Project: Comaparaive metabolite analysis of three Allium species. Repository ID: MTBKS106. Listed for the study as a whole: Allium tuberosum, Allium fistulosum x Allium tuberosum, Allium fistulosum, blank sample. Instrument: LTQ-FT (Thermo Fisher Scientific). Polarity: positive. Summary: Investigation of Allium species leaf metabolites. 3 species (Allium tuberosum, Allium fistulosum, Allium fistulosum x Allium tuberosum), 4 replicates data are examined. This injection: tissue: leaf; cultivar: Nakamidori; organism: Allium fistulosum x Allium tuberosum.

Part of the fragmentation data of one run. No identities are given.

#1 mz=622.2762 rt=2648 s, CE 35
strong (>30%): 561.294 562.289
medium (5-30%): 589.241 590.244 593.325 594.334
weak (<5%): 529.199 533.299 534.318 563.379

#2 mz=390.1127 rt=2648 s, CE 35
strong (>30%): 165.184 308.006 372.375 374.423 375.266 376.111
medium (5-30%): 136.928 153.072 164.186 310.244 313.260 321.844 349.244 373.263

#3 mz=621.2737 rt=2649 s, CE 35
strong (>30%): 561.296
medium (5-30%): 562.263 589.240 593.316 594.363
weak (<5%): 487.409 529.279 533.294 590.245

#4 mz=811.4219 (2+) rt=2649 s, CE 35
strong (>30%): 680.057 736.601
medium (5-30%): 666.064 680.989 722.425 723.130 737.478 787.884 788.618 793.180 801.641 1065.505 1164.552 1165.518

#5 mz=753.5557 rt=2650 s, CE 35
strong (>30%): 461.233 485.291 612.581 699.565 707.104 717.465 735.068 735.670
medium (5-30%): 405.264 533.726 608.937 641.426 657.493 722.771

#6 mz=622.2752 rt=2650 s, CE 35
strong (>30%): 561.282 562.268
medium (5-30%): 563.301 589.233 590.217 593.300 594.330
weak (<5%): 529.134 533.371 534.335 595.219

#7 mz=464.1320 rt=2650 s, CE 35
strong (>30%): 193.006 194.965 209.089 445.401
medium (5-30%): 194.049 207.095 208.016 418.363 420.866 423.013 428.316 446.523 448.151 448.965

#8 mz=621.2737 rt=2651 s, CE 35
strong (>30%): 561.297
medium (5-30%): 562.347 589.220 593.360 594.387
weak (<5%): 529.186 533.301 590.268

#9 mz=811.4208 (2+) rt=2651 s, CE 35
strong (>30%): 680.087 736.624
medium (5-30%): 665.757 666.517 680.977 722.669 737.562 787.895 788.601 793.138 801.735 1065.420 1164.531 1165.589

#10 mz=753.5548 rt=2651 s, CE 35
strong (>30%): 313.317 404.983 612.601 657.577 680.006 717.339 735.125 735.772 739.371
medium (5-30%): 369.373 497.474 699.359 709.256 720.843

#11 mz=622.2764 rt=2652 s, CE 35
strong (>30%): 561.299 562.248
medium (5-30%): 563.231 589.244 590.289 593.319 594.300
weak (<5%): 529.222 533.230 534.283

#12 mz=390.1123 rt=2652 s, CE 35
strong (>30%): 137.080 165.109 308.020 372.199 374.253 375.193
medium (5-30%): 135.086 357.753 361.360 363.762 371.287 376.164 381.310 387.355

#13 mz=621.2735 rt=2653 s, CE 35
strong (>30%): 561.343
medium (5-30%): 562.360 589.204 593.320 594.389
weak (<5%): 529.319 533.316

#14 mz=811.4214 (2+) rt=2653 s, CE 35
strong (>30%): 680.067 736.596
medium (5-30%): 665.758 666.493 681.007 722.653 737.552 788.087 801.603 1065.420 1164.626 1165.563 1221.498
weak (<5%): 793.550

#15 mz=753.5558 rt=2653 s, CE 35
strong (>30%): 735.274
medium (5-30%): 405.047 461.112 612.397 622.289 641.368 661.173 662.161 675.533 699.489 707.221 717.445 726.009 739.570

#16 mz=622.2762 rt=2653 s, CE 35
strong (>30%): 561.297 562.279
medium (5-30%): 589.249 593.316 594.296
weak (<5%): 529.189 533.309 534.334 563.305 590.284

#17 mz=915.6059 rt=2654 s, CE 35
strong (>30%): 540.133 642.216 659.611 856.051 897.480
medium (5-30%): 293.873 473.197 491.378 637.290 773.273 806.509 831.759 834.310 879.232

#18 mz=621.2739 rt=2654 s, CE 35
strong (>30%): 561.279
medium (5-30%): 562.240 589.196 593.321 594.365
weak (<5%): 487.376 533.313

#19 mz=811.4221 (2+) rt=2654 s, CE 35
strong (>30%): 680.500 736.553
medium (5-30%): 665.866 666.588 679.809 722.335 723.055 737.497 788.159 793.647 1065.428 1164.526 1165.514 1221.569

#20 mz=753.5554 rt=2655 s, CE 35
strong (>30%): 699.587 717.220 735.196
medium (5-30%): 313.389 405.243 477.953 479.305 485.070 524.270 554.986 591.294 599.442 675.578 739.076

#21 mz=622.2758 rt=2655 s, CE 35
strong (>30%): 561.292 562.267
medium (5-30%): 589.312 593.291 594.315
weak (<5%): 529.259 533.289 534.336 563.336 590.332

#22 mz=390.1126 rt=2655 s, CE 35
strong (>30%): 308.027 372.357 375.339
medium (5-30%): 137.183 164.156 165.077 306.831 349.035 360.405 362.756 365.203 371.122 374.253 376.163

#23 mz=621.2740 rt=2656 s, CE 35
strong (>30%): 561.281
medium (5-30%): 562.284 589.273 593.279 594.323
weak (<5%): 529.161 533.312

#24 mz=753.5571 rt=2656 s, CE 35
strong (>30%): 699.434 717.576 735.346
medium (5-30%): 405.314 443.103 447.143 461.119 477.421 633.060 657.162 679.893 700.279 708.539 739.223

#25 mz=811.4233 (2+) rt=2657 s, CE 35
strong (>30%): 680.070 736.576
medium (5-30%): 665.794 666.545 681.022 722.615 737.528 788.126 793.630 801.721 1065.456 1164.531 1165.541 1221.469

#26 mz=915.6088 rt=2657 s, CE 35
strong (>30%): 461.200 583.538 726.365 753.461 770.045 824.369 857.342 860.324 869.125 897.597 898.391
medium (5-30%): 339.064 775.096 802.321

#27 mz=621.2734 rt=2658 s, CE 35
strong (>30%): 561.293
medium (5-30%): 562.282 589.198 593.308 594.328
weak (<5%): 529.247 533.291

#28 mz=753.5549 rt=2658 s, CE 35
strong (>30%): 313.267 717.463 735.353
medium (5-30%): 345.415 387.428 607.381 608.924 612.503 670.694 672.742 675.449 682.861 721.334 739.399

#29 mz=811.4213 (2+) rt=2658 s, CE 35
strong (>30%): 680.107 736.369 737.050
medium (5-30%): 666.055 681.038 722.642 787.843 788.562 793.212 1065.500 1164.585 1165.519 1221.547 1222.561

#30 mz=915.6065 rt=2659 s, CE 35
strong (>30%): 321.387 575.482 584.556 637.470 659.399 753.385 761.791 801.523 831.967 833.873 851.303 868.877 883.314 897.446

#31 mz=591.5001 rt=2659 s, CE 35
strong (>30%): 313.298 335.268 573.355
medium (5-30%): 261.232 317.313 443.026 575.028 576.062 577.068
weak (<5%): 279.249 353.099 369.204 444.171 499.482

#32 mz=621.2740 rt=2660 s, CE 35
strong (>30%): 561.277
medium (5-30%): 562.337 589.271 593.275 594.394
weak (<5%): 529.228 533.311

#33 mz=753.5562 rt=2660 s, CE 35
strong (>30%): 313.352 735.421 739.125
medium (5-30%): 387.437 405.308 485.126 591.788 609.317 629.140 641.579 681.299 699.441 709.915 717.468

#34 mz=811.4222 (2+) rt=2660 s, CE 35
strong (>30%): 679.823 680.537 736.341 737.054 788.143 1164.527
medium (5-30%): 666.098 722.594 737.928 793.186 801.675 1065.501 1165.534 1221.566

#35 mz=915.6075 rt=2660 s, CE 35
strong (>30%): 689.794 839.143 893.323 897.261
medium (5-30%): 468.930 589.400 666.782 714.996 722.727 801.253 816.063 855.247 868.795 871.431

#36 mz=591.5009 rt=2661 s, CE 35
strong (>30%): 313.349 335.284 573.379
medium (5-30%): 261.297 317.250 443.095 575.038 576.123 577.139
weak (<5%): 299.330 368.998 499.521 517.474

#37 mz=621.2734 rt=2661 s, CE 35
strong (>30%): 561.313 593.358
medium (5-30%): 533.308 562.278 589.172 594.318
weak (<5%): 529.178

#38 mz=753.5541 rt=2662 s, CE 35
strong (>30%): 735.242
medium (5-30%): 461.397 478.998 485.132 501.000 573.462 609.242 675.346 699.513 712.006 716.918 717.576 736.310 738.989

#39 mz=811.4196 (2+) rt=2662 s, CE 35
strong (>30%): 680.547 736.585
medium (5-30%): 666.044 679.796 722.642 737.496 788.185 793.237 801.710 1065.546 1164.546 1165.571 1221.605
weak (<5%): 789.097

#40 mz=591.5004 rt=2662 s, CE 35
strong (>30%): 313.251 335.220 573.431
medium (5-30%): 243.212 261.287 317.368 442.950 575.050 576.034
weak (<5%): 279.261 353.014 368.932 499.578 577.035

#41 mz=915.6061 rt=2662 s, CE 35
strong (>30%): 495.137 518.316 561.474 577.402 581.846 619.548 637.355 655.352 705.961 709.548 764.066 897.219 897.829 900.169

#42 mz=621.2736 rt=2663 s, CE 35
strong (>30%): 561.297
medium (5-30%): 562.312 589.210 593.293 594.347
weak (<5%): 529.185 533.293 590.207

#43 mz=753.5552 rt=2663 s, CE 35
strong (>30%): 657.389 675.349 717.497 735.373
medium (5-30%): 405.273 477.320 499.317 591.500 597.285 699.408 716.471 734.771 737.298 739.476

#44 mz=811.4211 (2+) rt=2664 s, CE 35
strong (>30%): 679.784 680.555 736.301 737.008 788.118
medium (5-30%): 666.090 722.610 728.169 789.012 793.548 1065.525 1164.515 1165.583 1221.605

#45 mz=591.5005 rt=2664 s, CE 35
strong (>30%): 313.366 335.357 573.403
medium (5-30%): 261.272 443.020 574.979 576.046
weak (<5%): 279.173 299.223 352.973 368.858 499.489 517.412 577.155

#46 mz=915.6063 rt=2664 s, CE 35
strong (>30%): 631.172 637.397 653.552 696.212 784.970 793.434 836.743 840.744 884.860 897.209 898.792
medium (5-30%): 601.442 648.591 786.099

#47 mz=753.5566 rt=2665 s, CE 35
strong (>30%): 675.535 717.065 735.407
medium (5-30%): 313.292 384.069 477.398 485.406 553.877 577.331 591.123 641.589 674.923 699.223 707.145

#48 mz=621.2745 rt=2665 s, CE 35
strong (>30%): 561.249
medium (5-30%): 562.324 589.234 593.304 594.309
weak (<5%): 529.196 533.340

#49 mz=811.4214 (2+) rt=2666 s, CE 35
strong (>30%): 680.097 736.586
medium (5-30%): 666.046 681.067 722.396 723.059 727.783 737.567 788.135 793.531 1065.460 1164.543 1165.560 1221.693

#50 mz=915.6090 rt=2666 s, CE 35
strong (>30%): 479.124 490.854 527.647 672.668 692.765 782.728 845.904 870.797 891.332 892.347 893.129 897.622 898.389 899.694

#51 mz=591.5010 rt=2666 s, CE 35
strong (>30%): 313.267 335.282 573.338
medium (5-30%): 261.185 317.300 443.059 575.063 576.068
weak (<5%): 243.239 279.317 368.853 499.433 517.419 577.056

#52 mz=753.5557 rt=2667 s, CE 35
strong (>30%): 553.180 675.376 717.117 735.167
medium (5-30%): 369.194 403.482 405.018 571.673 591.121 607.505 657.579 710.126 736.037 739.141

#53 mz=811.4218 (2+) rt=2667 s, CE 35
strong (>30%): 679.899 736.600
medium (5-30%): 665.799 666.404 680.517 722.600 737.587 787.811 788.607 793.677 1065.495 1164.520 1165.525 1221.643

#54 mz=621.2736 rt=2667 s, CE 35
strong (>30%): 561.259
medium (5-30%): 533.283 562.232 589.291 593.266 594.304
weak (<5%): 590.288

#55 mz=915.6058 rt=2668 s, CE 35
strong (>30%): 313.239 363.185 609.276 619.144 641.482 741.066 765.827 807.432 869.333 885.349 887.288 897.354
medium (5-30%): 601.123 603.595

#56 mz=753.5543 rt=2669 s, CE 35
strong (>30%): 699.569 717.695 735.297
medium (5-30%): 335.256 351.238 393.234 501.004 552.272 594.277 675.313 678.857 681.290 687.424 716.675

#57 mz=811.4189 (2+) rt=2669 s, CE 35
strong (>30%): 680.063 736.591
medium (5-30%): 665.786 666.537 681.008 723.090 737.496 788.139 793.654 801.674 1065.488 1164.510 1165.504 1221.518

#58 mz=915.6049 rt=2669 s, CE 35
strong (>30%): 444.867 530.235 672.206 757.157 897.229
medium (5-30%): 507.471 528.637 540.889 595.030 605.210 660.961 722.151 726.786 871.104

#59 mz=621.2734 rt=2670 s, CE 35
strong (>30%): 561.261 593.275
medium (5-30%): 562.255 589.256 594.362
weak (<5%): 529.215 533.339

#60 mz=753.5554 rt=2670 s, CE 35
strong (>30%): 405.252 591.481 675.321 735.272 735.923
medium (5-30%): 313.193 332.293 340.949 479.230 501.075 553.762 681.391 699.552 739.290

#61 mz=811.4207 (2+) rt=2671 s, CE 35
strong (>30%): 680.100 736.368 737.070
medium (5-30%): 666.094 680.977 722.642 788.139 788.925 793.652 802.103 1065.505 1164.517 1165.505 1221.607

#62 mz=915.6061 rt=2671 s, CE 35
strong (>30%): 301.234 445.246 549.821 563.079 776.426 796.139 822.245 825.263 834.125 842.334 869.399 883.484 892.643 897.159

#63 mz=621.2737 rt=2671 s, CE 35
strong (>30%): 561.294
medium (5-30%): 533.287 562.323 589.261 593.318 594.352
weak (<5%): 529.236 590.275

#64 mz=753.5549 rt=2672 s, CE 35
strong (>30%): 313.326 735.398
medium (5-30%): 387.326 405.154 419.324 497.106 591.153 612.207 657.555 672.705 675.416 699.560 717.287 737.853

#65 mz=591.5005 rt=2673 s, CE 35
strong (>30%): 313.301 335.255 573.404
medium (5-30%): 317.333 443.070 575.041 576.043
weak (<5%): 279.254 299.314 353.024 368.944 499.509 577.135

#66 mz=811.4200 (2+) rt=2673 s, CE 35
strong (>30%): 680.068 736.582
medium (5-30%): 666.015 681.008 722.633 737.584 788.120 789.021 794.058 801.754 1065.497 1164.564 1165.545 1221.592

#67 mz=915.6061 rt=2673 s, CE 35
strong (>30%): 776.538 869.613 892.260 897.408
medium (5-30%): 324.954 653.341 719.049 785.556 824.958 852.120 898.030 898.917 900.131 900.855

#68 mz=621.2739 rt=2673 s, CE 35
strong (>30%): 561.278
medium (5-30%): 533.367 562.270 589.285 593.269 594.317
weak (<5%): 487.205 529.210 590.220

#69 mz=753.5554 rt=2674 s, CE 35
strong (>30%): 313.346 369.340 717.387 735.481
medium (5-30%): 281.158 425.935 443.326 573.747 612.341 651.524 675.419 699.373 704.940 707.615

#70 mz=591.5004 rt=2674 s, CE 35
strong (>30%): 313.253 335.305 573.469
medium (5-30%): 261.195 317.343 443.047 575.073 576.017
weak (<5%): 173.182 333.185 353.068 369.096 499.429 577.077

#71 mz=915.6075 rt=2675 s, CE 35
strong (>30%): 615.647 650.061 661.091 692.412 728.349 756.858 765.638 801.383 827.331 832.438 897.564
medium (5-30%): 553.121 826.405 856.419

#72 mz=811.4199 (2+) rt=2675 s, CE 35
strong (>30%): 680.092 736.592
medium (5-30%): 665.794 666.539 680.961 722.665 737.479 788.113 793.552 801.703 1065.452 1164.537 1165.625 1221.542

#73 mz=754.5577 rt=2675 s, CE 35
strong (>30%): 501.075 543.329 613.592 718.267 736.261 739.297
medium (5-30%): 332.027 406.251 485.570 553.414 558.320 667.411 676.522 740.430

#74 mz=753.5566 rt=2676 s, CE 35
strong (>30%): 717.040 717.678 735.329
medium (5-30%): 313.282 369.411 461.206 485.174 573.650 590.784 612.526 615.664 657.144 675.427 739.072

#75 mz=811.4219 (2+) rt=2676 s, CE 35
strong (>30%): 680.073 736.583
medium (5-30%): 665.798 666.509 681.002 722.574 737.505 787.850 788.618 793.242 1065.501 1164.490 1165.604 1221.571

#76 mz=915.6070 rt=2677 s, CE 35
strong (>30%): 321.354 420.212 747.355 764.404 785.372 797.295 857.783 869.240 870.974 884.424 887.847 892.671 896.369 897.384

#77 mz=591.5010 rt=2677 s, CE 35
strong (>30%): 313.306 335.246 573.344
medium (5-30%): 243.245 261.194 317.297 442.944 575.036 576.003
weak (<5%): 279.335 499.371 577.122

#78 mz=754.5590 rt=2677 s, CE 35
strong (>30%): 543.378 613.568 718.470 736.318
medium (5-30%): 387.360 444.207 484.860 501.087 502.021 607.184 614.829 680.358 708.284 739.506

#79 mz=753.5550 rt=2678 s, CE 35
strong (>30%): 699.350 717.378 735.425
medium (5-30%): 405.333 423.225 477.275 479.331 553.082 591.272 657.565 675.305 681.614 736.480 739.169

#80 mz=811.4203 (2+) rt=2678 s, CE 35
strong (>30%): 680.097 736.617
medium (5-30%): 665.786 666.476 681.012 722.649 727.772 737.495 787.808 788.543 1065.464 1164.535 1165.498 1221.591

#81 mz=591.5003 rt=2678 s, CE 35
strong (>30%): 313.254 335.315 573.365
medium (5-30%): 243.191 261.253 317.384 443.099 575.073 576.050 577.130
weak (<5%): 353.179 368.937 499.348 517.475

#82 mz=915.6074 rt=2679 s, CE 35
strong (>30%): 369.109 459.335 459.990 539.215 751.422 766.250 774.593 869.924 878.644 887.566 897.183
medium (5-30%): 823.611 833.785 861.518

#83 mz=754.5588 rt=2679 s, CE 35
strong (>30%): 501.263 543.237 613.415 718.405 735.869 736.475 739.251
medium (5-30%): 477.533 484.361 498.257 559.385 658.618 687.426 700.572

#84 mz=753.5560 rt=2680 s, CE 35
strong (>30%): 313.171 559.604 717.483 735.393
medium (5-30%): 323.199 477.284 479.305 501.192 591.271 607.509 675.350 681.432 699.575 736.222

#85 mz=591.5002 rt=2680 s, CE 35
strong (>30%): 313.241 335.299 573.359
medium (5-30%): 261.250 317.368 443.040 575.109 576.032
weak (<5%): 299.312 353.053 368.954 499.489 517.500 577.058

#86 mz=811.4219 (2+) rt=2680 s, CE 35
strong (>30%): 679.846 680.519 736.584
medium (5-30%): 665.778 666.462 722.681 737.498 788.165 793.111 801.761 1065.569 1164.504 1165.565 1221.535

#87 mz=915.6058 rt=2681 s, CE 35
strong (>30%): 329.244 635.430 654.210 833.877 869.179
medium (5-30%): 323.361 427.194 490.268 610.899 685.518 689.242 756.463 839.565 887.710

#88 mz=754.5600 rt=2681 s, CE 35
strong (>30%): 543.395 613.471 718.456 736.307
medium (5-30%): 485.096 501.191 553.500 612.812 684.534 687.375 700.418 704.841 707.992 739.286

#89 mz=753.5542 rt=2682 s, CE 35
strong (>30%): 675.323 717.401 734.908 735.567
medium (5-30%): 313.209 335.284 355.023 461.100 479.210 485.000 501.112 591.156 699.387 739.216

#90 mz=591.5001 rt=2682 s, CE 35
strong (>30%): 313.310 335.276 573.392
medium (5-30%): 243.211 317.262 443.028 575.141 576.193
weak (<5%): 299.288 369.081 499.438 577.152

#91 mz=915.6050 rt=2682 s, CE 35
strong (>30%): 581.567 611.316 625.303 637.183 658.199 717.574 732.559 753.533 822.822 871.538 874.803 887.596 896.770 897.389
